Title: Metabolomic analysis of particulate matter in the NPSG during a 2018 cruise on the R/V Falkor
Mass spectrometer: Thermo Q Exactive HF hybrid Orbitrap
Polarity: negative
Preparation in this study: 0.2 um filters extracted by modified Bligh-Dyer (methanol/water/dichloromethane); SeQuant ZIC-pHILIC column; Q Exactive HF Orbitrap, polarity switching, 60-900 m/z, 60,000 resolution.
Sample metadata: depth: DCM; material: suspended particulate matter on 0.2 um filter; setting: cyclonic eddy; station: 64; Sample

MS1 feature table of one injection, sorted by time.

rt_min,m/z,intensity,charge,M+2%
12.68,61.002,2.8e5,-,-
12.68,61.004,1.9e5,-,-
12.68,191.975,1.4e5,-,-
12.68,94.913,1.3e5,-,-
12.68,158.008,8.6e4,-,-
12.69,317.161,7.3e4,-,-
12.71,100.039,9.1e4,-,-
12.72,161.045,1.5e5,-,-
12.72,187.097,9.5e4,-,-
12.74,189.078,2.2e5,-,-
12.74,60.957,2.1e5,-,-
12.74,60.974,1.8e5,-,-
12.74,65.997,1.6e5,-,-
12.74,187.062,1.2e5,-,-
12.74,133.040,7.1e4,-,-
12.75,61.010,1.5e5,-,-
12.75,231.087,1.4e5,-,-
12.75,213.149,1.3e5,-,-
12.77,92.959,1.1e5,-,-
12.77,149.994,1.1e5,-,-
12.78,97.065,1.2e5,-,-
12.78,233.103,7.1e4,-,-
12.80,61.027,2.5e5,-,-
12.80,143.070,1.5e5,-,-
12.83,92.024,4.0e5,-,-
12.83,125.035,9.6e4,-,-
12.86,60.870,5.0e5,-,-
12.86,60.979,1.1e5,-,-
12.88,60.967,2.8e5,-,-
12.88,177.077,2.0e5,-,-
12.88,186.078,1.9e5,-,-
12.88,147.067,1.8e5,-,-
12.88,173.082,1.7e5,-,-
12.88,144.056,1.6e5,-,-
12.88,137.035,1.5e5,-,-
12.88,149.046,1.3e5,-,-
12.88,146.035,1.2e5,-,-
12.89,61.027,2.2e5,-,-
12.89,256.947,1.3e5,-,-
12.89,61.008,1.3e5,-,-
12.91,227.344,1.9e5,-,-
12.91,171.139,1.3e5,-,-
12.92,171.067,3.2e5,-,-
12.92,97.040,1.4e5,-,-
12.92,201.077,1.3e5,-,-
12.94,61.004,1.6e5,-,-
12.97,65.013,3.8e5,-,-
12.97,68.013,3.6e5,-,-
12.97,65.997,2.6e5,-,-
12.97,133.051,2.3e5,-,-
12.97,110.035,1.9e5,-,-
12.97,367.037,1.4e5,-,-
12.98,214.071,5.4e5,-,-
12.98,61.009,1.7e5,-,-
13.00,145.051,6.2e5,-,-
13.00,176.932,2.2e5,-,-
13.03,336.834,2.3e5,-,-
13.03,336.847,2.2e5,-,-
13.06,61.017,6.4e5,-,-
13.06,140.976,6.1e5,-,-
13.06,60.974,1.7e5,-,-
13.09,61.017,3.9e5,-,-
13.09,103.998,3.5e5,-,-
13.09,60.947,3.2e5,-,-
13.09,413.833,2.7e5,-,-
13.09,61.036,2.7e5,-,-
13.10,97.010,6.7e5,-,-
13.10,95.983,5.5e5,-,-
13.12,436.811,4.9e5,-,-
13.12,412.846,4.4e5,-,-
13.15,512.797,2.2e5,-,-
13.16,317.861,6.5e5,-,-
13.16,97.029,6.0e5,-,-
13.16,100.954,4.3e5,-,-
13.18,61.027,2.7e5,-,-
13.20,390.863,5.5e5,-,-
13.20,198.919,5.2e5,-,-
13.20,620.851,4.7e5,-,-
13.20,97.965,4.4e5,-,-
13.20,407.889,3.7e5,-,-
13.21,428.810,6.4e5,-,-
13.21,96.888,6.0e5,-,-
13.21,625.794,5.8e5,-,-
13.21,534.766,4.8e5,-,-
13.21,294.891,4.5e5,-,-
13.23,227.341,5.4e5,-,-
13.23,283.265,4.3e5,-,-
13.23,80.964,3.8e5,-,-
13.23,96.993,3.6e5,-,-
13.24,318.857,6.4e5,-,-
13.26,642.820,4.1e5,-,-
13.27,123.901,5.0e5,-,-
13.27,198.927,4.5e5,-,-
13.29,107.944,5.2e5,-,-
13.29,527.826,4.1e5,-,-
13.33,510.800,6.3e5,-,-
13.33,414.829,5.9e5,-,-
13.33,115.075,3.9e5,-,-
13.33,178.912,3.3e5,-,-
13.33,236.884,3.0e5,-,-
13.35,413.833,3.2e5,-,-
13.41,60.870,6.7e5,-,-
13.41,114.935,3.3e5,-,-
13.41,195.630,2.3e5,-,-
13.42,227.344,4.8e5,-,-
13.44,97.029,4.8e5,-,-
13.46,100.954,3.8e5,-,-
13.49,336.847,5.9e5,-,-
13.49,80.916,4.1e5,-,-
13.49,316.871,4.1e5,-,-
13.49,217.909,3.8e5,-,-
13.52,336.835,2.8e5,-,-
13.52,254.894,2.3e5,-,-
13.53,105.045,4.9e5,-,-
13.55,123.055,5.2e5,-,-
13.55,175.062,3.3e5,-,-
13.55,157.051,2.5e5,-,-
13.55,159.067,2.5e5,-,-
13.55,84.008,1.9e5,-,-
13.58,82.040,6.2e5,-,-
13.58,148.051,6.1e5,-,-
13.58,122.035,5.9e5,-,-
13.58,107.024,5.8e5,-,-
13.58,120.056,5.1e5,-,-
13.58,81.045,5.1e5,-,-
13.58,163.062,4.8e5,-,-
13.58,150.067,3.8e5,-,-
13.58,124.051,3.5e5,-,-
13.58,162.067,3.3e5,-,-
13.58,60.957,3.2e5,-,-
13.58,414.829,2.3e5,-,-
13.60,134.035,4.2e5,-,-
13.60,434.800,2.6e5,-,-
13.60,61.009,2.1e5,-,-
13.60,101.060,1.9e5,-,-
13.61,154.905,3.0e5,-,-
13.64,114.935,2.9e5,-,-
13.64,125.899,1.6e5,-,-
13.67,61.027,3.0e5,-,-
13.67,97.010,2.0e5,-,-
13.69,60.974,2.1e5,-,-
13.69,84.008,1.9e5,-,-
13.70,143.107,2.3e5,-,-
13.70,161.081,2.0e5,-,-
13.72,98.966,5.3e5,-,-
13.72,157.123,3.1e5,-,-
13.72,283.265,3.1e5,-,-
13.72,198.919,2.2e5,-,-
13.75,130.040,6.9e5,-,-
13.75,171.067,5.7e5,-,-
13.75,105.959,1.9e5,-,-
13.76,60.870,6.8e5,-,-
13.76,96.714,5.2e5,-,-
13.76,61.017,2.5e5,-,-
13.78,60.947,3.7e5,-,-
13.78,61.036,2.3e5,-,-
13.81,122.035,5.7e5,-,-
13.81,65.997,4.7e5,-,-
13.81,95.024,2.9e5,-,-
13.81,98.024,2.8e5,-,-
13.81,75.008,2.6e5,-,-
13.81,186.078,2.4e5,-,-
13.81,249.970,1.7e5,-,-
13.81,146.072,1.7e5,-,-
13.82,238.879,3.5e5,-,-
13.82,120.937,2.5e5,-,-
13.82,161.081,2.0e5,-,-
13.82,61.009,1.8e5,-,-
13.84,61.027,3.0e5,-,-
13.87,164.934,1.6e5,-,-
13.87,101.035,1.3e5,-,-
13.89,219.175,3.8e5,-,-
13.89,256.877,1.9e5,-,-
13.89,215.092,1.5e5,-,-
13.89,117.018,1.5e5,-,-
13.89,348.870,1.1e5,-,-
13.90,96.714,2.4e5,-,-
13.92,157.015,1.6e5,-,-
13.92,85.028,1.5e5,-,-
13.93,103.998,4.3e5,-,-
13.93,199.170,2.4e5,-,-
13.93,346.872,1.7e5,-,-
13.95,210.908,1.4e5,-,-
13.96,61.017,2.5e5,-,-
13.96,101.060,2.1e5,-,-
13.96,99.044,1.9e5,-,-
13.98,135.970,1.9e5,-,-
13.98,173.009,1.0e5,-,-
13.98,149.994,1.0e5,-,-
13.99,189.078,2.4e5,-,-
13.99,198.078,2.1e5,-,-
13.99,164.046,9.4e4,-,-
14.01,61.027,2.7e5,-,-
14.01,196.885,1.5e5,-,-
14.01,158.008,9.9e4,-,-
14.02,84.008,1.3e5,-,-
14.04,202.073,1.5e5,-,-
14.04,89.013,1.4e5,-,-
14.04,100.039,1.4e5,-,-
14.04,259.119,1.3e5,-,-
14.04,149.008,1.2e5,-,-
14.04,219.088,1.1e5,-,-
14.04,152.046,1.1e5,-,-
14.04,213.149,1.0e5,-,-
14.05,145.051,5.9e5,-,-
14.05,120.056,5.8e5,-,-
14.05,60.870,5.7e5,-,-
14.05,105.045,5.6e5,-,-
14.05,148.051,5.5e5,-,-
14.05,131.035,5.2e5,-,-
14.05,130.040,4.5e5,-,-
14.05,157.051,4.3e5,-,-
14.05,118.040,4.3e5,-,-
14.05,171.067,3.9e5,-,-
14.05,134.035,3.8e5,-,-
14.05,163.062,3.7e5,-,-
14.05,159.067,3.2e5,-,-
14.05,186.078,2.6e5,-,-
14.05,160.051,2.2e5,-,-
14.05,146.072,2.2e5,-,-
14.05,93.008,2.2e5,-,-
14.05,119.024,2.1e5,-,-
14.05,94.913,1.9e5,-,-
14.05,187.062,1.8e5,-,-
14.05,133.040,1.7e5,-,-
14.05,173.082,1.5e5,-,-
14.05,135.056,1.2e5,-,-
14.05,203.093,1.1e5,-,-
14.05,136.076,8.1e4,-,-
14.07,147.067,2.2e5,-,-
14.07,144.056,1.9e5,-,-
14.07,129.018,1.9e5,-,-
14.07,161.046,1.6e5,-,-
14.07,184.062,9.8e4,-,-
14.08,89.023,1.1e5,-,-
14.10,101.023,1.4e5,-,-
14.12,65.013,5.7e5,-,-
14.12,249.977,4.9e5,-,-
14.12,122.035,4.3e5,-,-
14.12,107.024,3.5e5,-,-
14.12,149.046,2.0e5,-,-
14.12,74.024,1.8e5,-,-
14.12,114.019,1.7e5,-,-
14.12,97.040,1.6e5,-,-
14.12,125.899,1.6e5,-,-
14.12,215.092,1.5e5,-,-
14.12,190.073,1.2e5,-,-
14.12,111.019,1.1e5,-,-
14.12,243.124,1.0e5,-,-
14.13,80.011,6.4e5,-,-
14.13,78.918,6.2e5,-,-
14.13,176.932,5.9e5,-,-
14.13,156.942,3.5e5,-,-
14.13,147.029,2.0e5,-,-
14.13,336.860,1.8e5,-,-
14.13,348.870,1.7e5,-,-
14.13,171.138,9.5e4,-,-
14.15,175.062,2.8e5,-,-
14.15,188.057,1.0e5,-,-
14.15,103.003,9.9e4,-,-
14.15,231.088,8.9e4,-,-
14.16,138.937,2.4e5,-,-
14.16,333.156,8.7e4,-,-
14.18,90.009,2.9e5,-,-
14.18,61.009,1.8e5,-,-
14.18,216.089,1.7e5,-,-
14.18,102.988,1.2e5,-,-
14.18,142.040,9.7e4,-,-
14.22,88.987,2.6e5,-,-
14.22,60.974,1.7e5,-,-
14.22,116.933,1.2e5,-,-
14.22,96.056,1.0e5,-,-
14.22,107.037,9.0e4,-,-
14.22,87.019,8.1e4,-,-
14.22,194.905,7.6e4,-,-
14.25,289.130,1.2e5,-,-
14.25,110.024,8.4e4,-,-
14.27,99.019,1.3e5,-,-
14.27,113.060,1.1e5,-,-
14.27,113.035,9.0e4,-,-
14.29,205.072,2.2e5,-,-
14.30,171.102,8.1e4,-,-
14.32,60.967,3.6e5,-,-
14.33,203.093,1.2e5,-,-
14.36,213.149,1.2e5,-,-
14.36,96.911,1.1e5,-,-
14.38,149.994,8.2e4,-,-
14.39,60.957,2.3e5,-,-
14.39,210.908,1.0e5,-,-
14.41,76.990,6.5e5,-,-
14.41,339.905,2.8e5,-,-
14.41,61.027,2.6e5,-,-
14.41,61.009,1.4e5,-,-
14.41,219.087,1.1e5,-,-
14.41,172.976,1.0e5,-,-
14.43,243.124,8.7e4,-,-
14.44,60.870,4.1e5,-,-
14.44,128.967,1.1e5,-,-
14.46,76.969,3.1e5,-,-
14.47,95.979,1.5e5,-,-
14.47,213.073,9.5e4,-,-
14.47,237.871,7.5e4,-,-
14.49,60.870,4.2e5,-,-
14.49,129.091,1.4e5,-,-
14.49,187.097,1.1e5,-,-
14.50,114.935,2.8e5,-,-
14.50,129.055,2.3e5,-,-
14.50,203.093,1.4e5,-,-
14.50,102.988,1.1e5,-,-
14.50,134.960,9.8e4,-,-
14.50,194.905,7.3e4,-,-
14.52,194.930,2.4e5,-,-
14.55,138.913,8.0e4,-,-
14.57,242.905,7.1e4,-,-
14.57,158.008,7.1e4,-,-
14.58,143.070,1.3e5,-,-
14.61,172.062,1.9e5,-,-
14.61,94.913,1.2e5,-,-
14.61,219.088,1.2e5,-,-
14.61,60.976,1.1e5,-,-
14.63,149.994,1.0e5,-,-
14.65,348.870,1.0e5,-,-
14.65,138.019,7.4e4,-,-
14.68,65.013,6.8e5,-,-
14.68,134.035,6.4e5,-,-
14.68,122.035,6.2e5,-,-
14.68,105.045,5.7e5,-,-
14.68,157.051,4.9e5,-,-
14.68,66.009,4.8e5,-,-
14.68,95.024,4.7e5,-,-
14.68,107.043,4.5e5,-,-
14.68,171.067,4.4e5,-,-
14.68,162.067,3.9e5,-,-
14.68,159.067,3.9e5,-,-
14.68,175.062,3.7e5,-,-
14.68,111.055,3.1e5,-,-
14.68,186.078,3.0e5,-,-
14.68,147.067,2.4e5,-,-
14.68,111.019,2.1e5,-,-
14.68,135.055,2.0e5,-,-
14.68,160.051,1.9e5,-,-
14.68,146.035,1.9e5,-,-
14.68,216.089,1.7e5,-,-
14.68,184.062,1.7e5,-,-
14.68,152.046,1.7e5,-,-
14.68,259.119,1.6e5,-,-
14.68,150.030,1.3e5,-,-
14.68,173.082,1.2e5,-,-
14.68,123.019,1.2e5,-,-
14.68,166.061,1.2e5,-,-
14.68,213.089,1.1e5,-,-
14.68,151.051,1.0e5,-,-
14.68,174.067,1.0e5,-,-
14.69,130.040,5.6e5,-,-
14.71,118.040,6.6e5,-,-
14.71,144.056,2.4e5,-,-
14.71,133.040,2.4e5,-,-
14.71,119.024,2.0e5,-,-
14.71,89.013,1.9e5,-,-
14.71,202.073,1.8e5,-,-
14.71,190.073,1.8e5,-,-
14.71,137.035,1.8e5,-,-
14.71,96.056,1.4e5,-,-
14.71,108.056,1.4e5,-,-
14.71,110.043,9.0e4,-,-
14.73,61.017,4.7e5,-,-
14.73,97.065,8.8e4,-,-
14.74,116.928,3.7e5,-,-
14.74,213.149,1.1e5,-,-
14.77,134.071,1.2e5,-,-
14.77,210.908,9.8e4,-,-
14.79,87.008,3.2e5,-,-
14.79,60.974,1.7e5,-,-
14.79,61.009,1.4e5,-,-
14.79,149.994,1.0e5,-,-
14.82,82.040,3.6e5,-,-
14.82,177.077,2.5e5,-,-
14.82,164.046,1.7e5,-,-
14.82,100.039,1.2e5,-,-
14.82,120.019,1.2e5,-,-
14.82,61.004,1.2e5,-,-
14.82,139.050,1.2e5,-,-
14.82,61.037,1.2e5,-,-
14.82,94.029,1.0e5,-,-
14.82,256.237,7.1e4,-,-
14.83,147.029,1.7e5,-,-
14.83,180.957,1.0e5,-,-
14.85,61.027,2.7e5,-,-
14.87,87.019,7.5e4,-,-
14.91,210.908,1.1e5,-,-
14.93,101.023,1.8e5,-,-
14.93,95.979,1.6e5,-,-
14.94,89.023,1.2e5,-,-
14.96,157.015,1.2e5,-,-
14.96,97.065,9.1e4,-,-
14.99,66.009,5.8e5,-,-
14.99,65.997,3.8e5,-,-
14.99,99.019,2.7e5,-,-
14.99,67.029,2.1e5,-,-
14.99,94.004,1.6e5,-,-
